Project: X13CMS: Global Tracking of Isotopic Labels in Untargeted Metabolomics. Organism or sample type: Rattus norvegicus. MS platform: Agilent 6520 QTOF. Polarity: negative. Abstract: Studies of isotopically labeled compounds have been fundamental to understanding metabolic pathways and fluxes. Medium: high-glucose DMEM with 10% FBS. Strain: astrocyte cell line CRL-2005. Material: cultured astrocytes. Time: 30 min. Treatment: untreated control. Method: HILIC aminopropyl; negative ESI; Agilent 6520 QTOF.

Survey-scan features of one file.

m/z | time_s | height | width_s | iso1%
1048.974 | 902 | 7.8e3 | 146 | -
1130.975 | 902 | 6.4e3 | 138 | -
1171.976 | 902 | 6.3e3 | 138 | -
1158.957 | 902 | 5.9e3 | 188 | 97
1129.981 | 902 | 5.5e3 | 147 | -
1199.962 | 902 | 3.8e3 | 154 | -
1283.954 | 902 | 3.4e3 | 174 | -
1382.960 | 902 | 3.1e3 | 54 | -
636.038 | 902 | 2.7e3 | 8 | -
1085.017 | 903 | 3.6e3 | 105 | -
1404.963 | 903 | 3.3e3 | 126 | -
1470.972 | 903 | 2.5e3 | 13 | -
978.494 | 904 | 5.9e3 | 134 | 150
1090.481 | 904 | 4.2e3 | 163 | -
797.517 | 904 | 3.6e3 | 11 | -
1399.984 | 904 | 2.7e3 | 8 | -
130.081 | 904 | 2.7e3 | 11 | -
1298.947 | 904 | 2.4e3 | 5 | -
785.005 | 905 | 8.0e3 | 145 | 48
1211.980 | 905 | 4.9e3 | 146 | -
1282.954 | 905 | 4.5e3 | 170 | -
731.982 | 905 | 4.4e3 | 186 | -
1213.980 | 905 | 4.0e3 | 143 | -
890.970 | 905 | 2.9e3 | 7 | -
938.992 | 906 | 9.4e3 | 190 | -
1059.993 | 906 | 8.9e3 | 128 | -
813.987 | 906 | 8.8e3 | 177 | -
896.493 | 906 | 5.6e3 | 140 | 160
1440.981 | 906 | 3.3e3 | 90 | -
1421.959 | 906 | 2.7e3 | 13 | -
1142.991 | 907 | 6.0e3 | 132 | -
1049.482 | 907 | 4.9e3 | 162 | -
694.017 | 907 | 4.4e3 | 7 | -
1008.974 | 907 | 4.2e3 | 172 | -
966.475 | 907 | 4.0e3 | 167 | -
1090.977 | 907 | 3.8e3 | 155 | -
1212.477 | 907 | 3.4e3 | 95 | -
1446.958 | 907 | 3.2e3 | 109 | 77
1253.490 | 907 | 3.1e3 | 22 | -
1511.981 | 907 | 3.0e3 | 70 | -
1464.957 | 907 | 2.8e3 | 35 | -
1515.956 | 907 | 2.8e3 | 20 | 90
1248.513 | 907 | 2.6e3 | 8 | -
636.041 | 907 | 2.4e3 | 8 | -
1294.972 | 908 | 4.8e3 | 151 | 79
1469.975 | 908 | 2.8e3 | 93 | -
1101.994 | 909 | 9.2e3 | 133 | -
1020.993 | 909 | 7.8e3 | 169 | -
855.490 | 909 | 5.6e3 | 160 | -
1171.482 | 909 | 3.3e3 | 91 | -
1351.951 | 909 | 3.0e3 | 30 | -
1167.006 | 909 | 2.9e3 | 40 | -
1252.973 | 910 | 4.7e3 | 145 | -
1452.988 | 910 | 3.0e3 | 87 | -
839.018 | 910 | 2.9e3 | 7 | -
1447.954 | 910 | 2.7e3 | 16 | -
1534.969 | 910 | 2.6e3 | 29 | -
1258.954 | 910 | 2.6e3 | 28 | -
910.017 | 910 | 2.5e3 | 12 | -
1047.980 | 911 | 7.1e3 | 147 | -
1170.973 | 911 | 5.0e3 | 148 | -
963.028 | 911 | 3.7e3 | 56 | -
1393.954 | 911 | 3.3e3 | 101 | -
1156.007 | 911 | 2.8e3 | 8 | -
1569.956 | 911 | 2.6e3 | 16 | -
977.992 | 912 | 9.9e3 | 138 | -
1044.034 | 912 | 7.4e3 | 120 | -
1073.012 | 912 | 6.3e3 | 122 | -
1289.016 | 912 | 5.4e3 | 101 | -
1335.971 | 912 | 4.4e3 | 146 | -
1487.960 | 912 | 3.6e3 | 105 | -
1375.977 | 912 | 3.5e3 | 56 | -
337.233 | 912 | 3.0e3 | 255 | -
1283.464 | 912 | 3.0e3 | 140 | -
1238.001 | 912 | 2.6e3 | 24 | -
1307.496 | 912 | 2.4e3 | 6 | -
1212.976 | 913 | 5.7e3 | 127 | -
1230.971 | 913 | 4.6e3 | 160 | -
1312.969 | 913 | 4.5e3 | 89 | -
1218.968 | 913 | 3.2e3 | 18 | -
914.460 | 913 | 2.4e3 | 9 | -
826.023 | 914 | 1.2e4 | 127 | -
1207.028 | 914 | 7.7e3 | 109 | -
1183.994 | 914 | 7.5e3 | 128 | 65
1089.478 | 914 | 3.6e3 | 149 | -
1294.474 | 914 | 2.8e3 | 38 | -
950.011 | 915 | 7.6e3 | 125 | -
1322.960 | 915 | 4.2e3 | 160 | -
1254.473 | 915 | 3.8e3 | 35 | -
1376.974 | 915 | 3.6e3 | 114 | -
1257.972 | 915 | 3.2e3 | 99 | -
1363.957 | 915 | 3.2e3 | 37 | -
702.999 | 915 | 2.7e3 | 21 | -
1067.994 | 915 | 2.6e3 | 15 | -
1060.993 | 915 | 8.0e3 | 123 | -
1101.497 | 915 | 4.9e3 | 126 | -
926.973 | 915 | 4.1e3 | 175 | -
1131.980 | 915 | 4.1e3 | 159 | -
1213.486 | 915 | 3.9e3 | 144 | -
1166.530 | 915 | 3.7e3 | 82 | -
1224.496 | 915 | 3.7e3 | 111 | -
1265.497 | 915 | 3.4e3 | 52 | -
862.009 | 915 | 3.1e3 | 36 | -
1371.996 | 915 | 2.4e3 | 20 | -
1126.029 | 916 | 5.1e3 | 109 | -
1394.963 | 916 | 3.5e3 | 129 | -
1348.990 | 916 | 3.2e3 | 107 | -
1434.947 | 916 | 3.2e3 | 45 | -
1499.965 | 916 | 2.9e3 | 47 | -
1248.994 | 916 | 2.8e3 | 27 | -
1272.976 | 916 | 2.6e3 | 21 | -
1528.956 | 916 | 2.4e3 | 14 | -
1182.996 | 917 | 9.9e3 | 129 | -
1084.027 | 917 | 7.5e3 | 103 | -
1084.531 | 917 | 4.7e3 | 112 | -
815.990 | 917 | 2.6e3 | 19 | -
1113.011 | 918 | 7.9e3 | 103 | 73
908.513 | 918 | 7.4e3 | 114 | -
826.509 | 918 | 5.4e3 | 126 | -
1254.976 | 918 | 4.0e3 | 136 | -
1429.982 | 918 | 3.7e3 | 125 | -
61.020 | 918 | 3.6e3 | 258 | -
1054.976 | 918 | 2.9e3 | 32 | -
1421.971 | 918 | 2.7e3 | 8 | -
1330.989 | 918 | 2.6e3 | 17 | -
1105.976 | 918 | 2.5e3 | 7 | -
868.010 | 919 | 7.4e3 | 127 | -
1032.011 | 919 | 6.8e3 | 119 | -
1019.495 | 919 | 6.2e3 | 124 | -
1347.986 | 919 | 4.6e3 | 132 | -
1142.497 | 919 | 4.2e3 | 121 | -
1003.023 | 919 | 3.9e3 | 102 | -
1307.514 | 919 | 2.7e3 | 11 | -
1072.016 | 920 | 9.8e3 | 115 | -
990.515 | 920 | 7.1e3 | 113 | -
1289.553 | 920 | 2.8e3 | 15 | -
1043.532 | 921 | 5.9e3 | 104 | -
1060.496 | 921 | 5.5e3 | 123 | -
1208.017 | 921 | 3.7e3 | 99 | -
1458.972 | 921 | 3.2e3 | 102 | -
1136.987 | 921 | 3.0e3 | 14 | -
1470.979 | 921 | 2.9e3 | 33 | -
271.085 | 921 | 2.6e3 | 23 | -
1224.988 | 922 | 5.4e3 | 132 | 60
1154.514 | 922 | 4.0e3 | 114 | -
1125.532 | 922 | 3.9e3 | 96 | -
985.995 | 922 | 3.3e3 | 139 | -
1265.480 | 922 | 3.1e3 | 10 | -
1207.540 | 922 | 3.1e3 | 38 | -
1510.980 | 922 | 2.7e3 | 45 | -
768.010 | 922 | 2.7e3 | 14 | -
1448.970 | 922 | 2.7e3 | 21 | -
1031.013 | 923 | 1.1e4 | 116 | -
1002.029 | 923 | 1.0e4 | 102 | -
961.531 | 923 | 7.4e3 | 100 | -
867.511 | 923 | 6.4e3 | 128 | -
937.493 | 923 | 6.0e3 | 135 | -
1253.973 | 923 | 5.4e3 | 159 | -
1242.457 | 923 | 3.2e3 | 149 | -
1445.959 | 923 | 2.6e3 | 42 | -
991.014 | 924 | 7.3e3 | 118 | 61
1141.992 | 924 | 6.9e3 | 124 | -
1031.515 | 924 | 6.5e3 | 112 | -
1154.013 | 924 | 6.5e3 | 116 | 74
1061.501 | 924 | 5.0e3 | 143 | -
1266.991 | 924 | 4.1e3 | 144 | -
1441.982 | 924 | 2.9e3 | 67 | -
838.022 | 925 | 8.8e3 | 118 | -
827.016 | 925 | 6.0e3 | 155 | 54
1223.988 | 925 | 5.7e3 | 141 | -
1113.516 | 925 | 4.9e3 | 114 | -
1195.521 | 925 | 3.7e3 | 63 | -
1428.985 | 925 | 3.5e3 | 115 | -
850.013 | 925 | 3.5e3 | 112 | -
1236.514 | 925 | 3.3e3 | 94 | -
1195.002 | 926 | 5.8e3 | 118 | -
1184.501 | 926 | 4.0e3 | 82 | -
1317.998 | 926 | 3.6e3 | 114 | -
1387.982 | 926 | 3.3e3 | 94 | -
1351.963 | 926 | 2.9e3 | 114 | -
879.527 | 927 | 6.2e3 | 119 | -
1293.977 | 927 | 4.4e3 | 147 | -
739.995 | 927 | 3.2e3 | 152 | -
1045.019 | 927 | 3.0e3 | 56 | -
1188.951 | 927 | 2.9e3 | 30 | -
1292.991 | 927 | 2.6e3 | 28 | -
996.465 | 927 | 2.5e3 | 11 | -
1319.995 | 927 | 2.5e3 | 16 | -
256.235 | 928 | 7.1e3 | 293 | -
858.038 | 928 | 4.5e3 | 14 | -
1143.993 | 928 | 3.4e3 | 104 | -
1202.972 | 928 | 3.2e3 | 140 | -
1300.964 | 928 | 3.0e3 | 102 | -
1433.959 | 928 | 2.8e3 | 83 | -
1306.491 | 928 | 2.8e3 | 25 | -
1313.975 | 928 | 2.6e3 | 14 | -
1186.005 | 928 | 2.4e3 | 16 | -
920.531 | 929 | 6.2e3 | 108 | -
1417.968 | 929 | 3.7e3 | 127 | -
1358.986 | 929 | 3.6e3 | 117 | -
695.052 | 929 | 2.6e3 | 7 | -
1066.991 | 930 | 6.4e3 | 175 | -
1131.484 | 930 | 3.9e3 | 151 | -
839.013 | 930 | 3.2e3 | 81 | -
1330.005 | 930 | 3.0e3 | 93 | -
1033.019 | 930 | 2.9e3 | 15 | -
1253.485 | 930 | 2.6e3 | 9 | -
949.514 | 931 | 7.4e3 | 109 | -
1148.983 | 931 | 4.7e3 | 165 | -
1195.999 | 931 | 4.6e3 | 132 | -
1371.004 | 931 | 3.6e3 | 87 | -
1363.972 | 931 | 3.3e3 | 25 | -
1336.462 | 931 | 2.7e3 | 23 | 115
843.473 | 931 | 2.6e3 | 23 | -
1460.968 | 931 | 2.6e3 | 57 | -
1285.979 | 931 | 2.6e3 | 53 | -
1171.490 | 931 | 2.6e3 | 8 | -
1276.995 | 931 | 4.9e3 | 120 | -
968.487 | 931 | 2.7e3 | 7 | -
1500.973 | 931 | 2.4e3 | 24 | -
920.028 | 932 | 1.1e4 | 112 | -
808.989 | 932 | 3.2e3 | 17 | -
1264.994 | 933 | 7.4e3 | 123 | -
1002.532 | 933 | 6.0e3 | 104 | -
838.525 | 933 | 4.8e3 | 117 | -
909.518 | 933 | 4.5e3 | 124 | -
1366.972 | 933 | 3.1e3 | 99 | -
1522.980 | 933 | 2.9e3 | 40 | 86
1160.468 | 933 | 2.8e3 | 31 | -
1475.958 | 933 | 2.5e3 | 8 | -
1305.983 | 934 | 4.4e3 | 137 | -
1114.518 | 934 | 3.7e3 | 80 | -
1173.484 | 934 | 2.7e3 | 14 | -
1318.516 | 934 | 2.5e3 | 13 | -
751.994 | 934 | 2.5e3 | 7 | -
1289.530 | 934 | 2.4e3 | 8 | -
1277.991 | 935 | 4.4e3 | 119 | -
868.518 | 935 | 4.2e3 | 134 | -
1254.482 | 935 | 3.4e3 | 44 | -
1388.979 | 935 | 3.0e3 | 115 | -
1399.993 | 935 | 3.0e3 | 71 | -
1377.976 | 935 | 2.9e3 | 98 | 93
1412.001 | 935 | 2.5e3 | 30 | -
1449.972 | 935 | 2.4e3 | 9 | -
130.086 | 935 | 2.4e3 | 10 | -
1265.991 | 936 | 6.5e3 | 124 | -
1022.009 | 936 | 3.0e3 | 42 | -
1167.013 | 936 | 2.9e3 | 32 | -
1136.990 | 936 | 2.9e3 | 32 | -
1421.973 | 936 | 2.8e3 | 28 | -
1248.526 | 936 | 2.6e3 | 35 | -
1237.003 | 937 | 3.8e3 | 104 | -
897.995 | 938 | 3.5e3 | 114 | -
997.988 | 938 | 2.7e3 | 14 | -
1226.991 | 938 | 2.6e3 | 9 | -
1268.986 | 938 | 2.4e3 | 8 | -
1248.999 | 939 | 3.0e3 | 69 | -
1237.519 | 939 | 2.6e3 | 14 | -
1324.446 | 939 | 2.5e3 | 6 | -
1166.022 | 940 | 5.2e3 | 110 | -
1236.006 | 940 | 4.9e3 | 120 | -
1130.478 | 940 | 3.5e3 | 96 | -
1201.464 | 940 | 3.1e3 | 139 | -
1445.964 | 940 | 2.8e3 | 41 | -
1103.502 | 940 | 2.7e3 | 45 | -
1102.995 | 941 | 6.0e3 | 151 | -
921.020 | 941 | 4.2e3 | 116 | -
1172.979 | 941 | 3.8e3 | 121 | -
972.997 | 941 | 3.3e3 | 53 | -
1290.004 | 941 | 3.2e3 | 47 | -
1306.503 | 941 | 2.8e3 | 15 | -
1430.986 | 941 | 2.7e3 | 57 | -
939.501 | 941 | 2.7e3 | 73 | -
1453.977 | 941 | 2.6e3 | 12 | -
1072.514 | 942 | 5.9e3 | 114 | -
979.501 | 942 | 5.3e3 | 146 | -
1032.518 | 942 | 4.4e3 | 123 | -
1406.959 | 942 | 3.8e3 | 138 | -
932.012 | 942 | 3.7e3 | 110 | -
1266.501 | 942 | 3.4e3 | 13 | -
1434.954 | 942 | 2.7e3 | 20 | -
1540.973 | 942 | 2.4e3 | 11 | -
1295.483 | 943 | 3.3e3 | 109 | -
263.066 | 943 | 3.1e3 | 22 | -
1459.973 | 943 | 2.8e3 | 43 | -
910.027 | 943 | 2.7e3 | 57 | -
882.028 | 943 | 2.7e3 | 12 | -
938.500 | 944 | 5.2e3 | 151 | -
1346.989 | 944 | 5.0e3 | 130 | -
856.498 | 944 | 4.6e3 | 170 | -
1143.503 | 944 | 4.0e3 | 140 | -
1172.482 | 944 | 3.8e3 | 129 | -
1296.973 | 944 | 3.2e3 | 121 | -
1499.969 | 944 | 2.8e3 | 32 | 89
1074.019 | 944 | 2.6e3 | 74 | -
1156.014 | 944 | 2.5e3 | 8 | -
799.035 | 945 | 6.8e3 | 159 | -
1020.501 | 945 | 5.4e3 | 142 | -
1061.995 | 945 | 3.7e3 | 134 | -
1050.488 | 945 | 2.8e3 | 65 | -
1353.951 | 945 | 2.6e3 | 8 | -
1079.984 | 945 | 2.5e3 | 6 | -
1248.013 | 946 | 3.9e3 | 106 | -
718.039 | 946 | 2.9e3 | 64 | -
1196.517 | 946 | 2.8e3 | 53 | -
1307.977 | 946 | 2.6e3 | 10 | -
1475.958 | 946 | 2.5e3 | 5 | -
1558.965 | 946 | 2.5e3 | 12 | -
1073.518 | 946 | 3.8e3 | 123 | -
1339.974 | 946 | 2.8e3 | 70 | -
1147.953 | 946 | 2.7e3 | 21 | -
897.500 | 947 | 4.9e3 | 145 | 53
797.517 | 947 | 4.0e3 | 38 | -
768.012 | 947 | 3.0e3 | 76 | -
1155.521 | 947 | 2.9e3 | 78 | -
1330.994 | 947 | 2.4e3 | 7 | -
1306.984 | 948 | 4.4e3 | 136 | -
1014.012 | 948 | 3.6e3 | 97 | -
1255.983 | 948 | 2.8e3 | 8 | -
980.500 | 948 | 2.7e3 | 36 | -
951.021 | 948 | 2.7e3 | 18 | -
815.998 | 948 | 2.7e3 | 28 | -
1486.968 | 948 | 2.6e3 | 18 | -
1267.998 | 948 | 2.6e3 | 16 | -
1336.472 | 948 | 2.5e3 | 7 | -
1449.981 | 948 | 2.5e3 | 6 | -
1354.967 | 948 | 2.5e3 | 14 | -
1435.958 | 948 | 2.5e3 | 9 | -
1447.964 | 948 | 2.5e3 | 20 | -
1218.980 | 949 | 3.1e3 | 52 | -
1375.988 | 949 | 3.0e3 | 8 | -
1104.013 | 949 | 2.9e3 | 86 | -
1227.000 | 949 | 2.4e3 | 8 | -
984.995 | 950 | 8.3e3 | 182 | -
1225.505 | 950 | 3.8e3 | 110 | -
1243.974 | 950 | 3.0e3 | 60 | -
1021.502 | 950 | 2.9e3 | 94 | -
1096.010 | 950 | 2.7e3 | 32 | -
703.002 | 950 | 2.6e3 | 10 | -
1102.502 | 951 | 4.7e3 | 141 | -
1277.527 | 951 | 3.0e3 | 27 | -
997.986 | 951 | 2.5e3 | 18 | -
1033.018 | 951 | 2.4e3 | 8 | -
1359.986 | 952 | 3.3e3 | 108 | -
1253.478 | 952 | 2.8e3 | 27 | -
1306.490 | 952 | 2.5e3 | 10 | 115
1189.955 | 952 | 2.5e3 | 9 | -
963.020 | 953 | 3.6e3 | 65 | -
1214.482 | 953 | 2.6e3 | 21 | -
1340.965 | 953 | 2.6e3 | 39 | -
1523.976 | 953 | 2.5e3 | 16 | -
1183.497 | 954 | 3.9e3 | 113 | -
554.036 | 954 | 2.6e3 | 8 | -
307.026 | 955 | 1.2e4 | 213 | -
1156.018 | 955 | 2.5e3 | 8 | -
1258.965 | 955 | 2.4e3 | 22 | -
902.995 | 956 | 1.0e4 | 188 | -
1375.974 | 956 | 3.4e3 | 68 | -
992.024 | 956 | 2.8e3 | 73 | -
1238.000 | 956 | 2.8e3 | 55 | -
1318.996 | 957 | 3.1e3 | 92 | -
808.990 | 957 | 3.0e3 | 9 | -
1132.491 | 957 | 2.8e3 | 52 | -
1119.950 | 957 | 2.8e3 | 113 | -
1266.491 | 958 | 3.1e3 | 47 | -
1255.479 | 958 | 2.8e3 | 7 | -
1272.978 | 958 | 2.7e3 | 24 | -
1435.952 | 958 | 2.5e3 | 8 | -
1284.973 | 959 | 3.4e3 | 125 | -
1459.973 | 959 | 2.6e3 | 29 | -
1259.979 | 959 | 2.4e3 | 8 | -
215.032 | 959 | 2.4e3 | 7 | -
950.518 | 960 | 4.3e3 | 129 | -
636.036 | 960 | 2.5e3 | 25 | -
773.485 | 961 | 3.2e3 | 100 | -
890.991 | 961 | 3.0e3 | 23 | -
1457.975 | 961 | 2.9e3 | 81 | -
1313.973 | 961 | 2.6e3 | 22 | -
1476.964 | 961 | 2.9e3 | 97 | -
882.027 | 961 | 2.7e3 | 14 | -
738.993 | 962 | 1.2e4 | 208 | -
979.995 | 962 | 3.8e3 | 163 | -
1054.987 | 962 | 2.7e3 | 18 | -
1336.488 | 962 | 2.6e3 | 8 | -
1510.976 | 962 | 2.5e3 | 22 | -
1284.454 | 962 | 2.5e3 | 11 | -
820.994 | 963 | 1.0e4 | 197 | -
1363.959 | 963 | 3.2e3 | 97 | -
1498.970 | 963 | 2.9e3 | 7 | -
1045.014 | 963 | 2.7e3 | 31 | -
1325.970 | 965 | 2.8e3 | 84 | -
967.482 | 966 | 4.1e3 | 140 | 68
1255.475 | 966 | 2.5e3 | 4 | -
1008.481 | 967 | 4.4e3 | 168 | -
1488.961 | 967 | 3.4e3 | 113 | -
1167.004 | 967 | 2.6e3 | 15 | -
1105.977 | 967 | 2.5e3 | 12 | -
1528.956 | 967 | 2.4e3 | 8 | -
815.498 | 968 | 3.9e3 | 164 | -
1289.985 | 968 | 2.9e3 | 71 | -
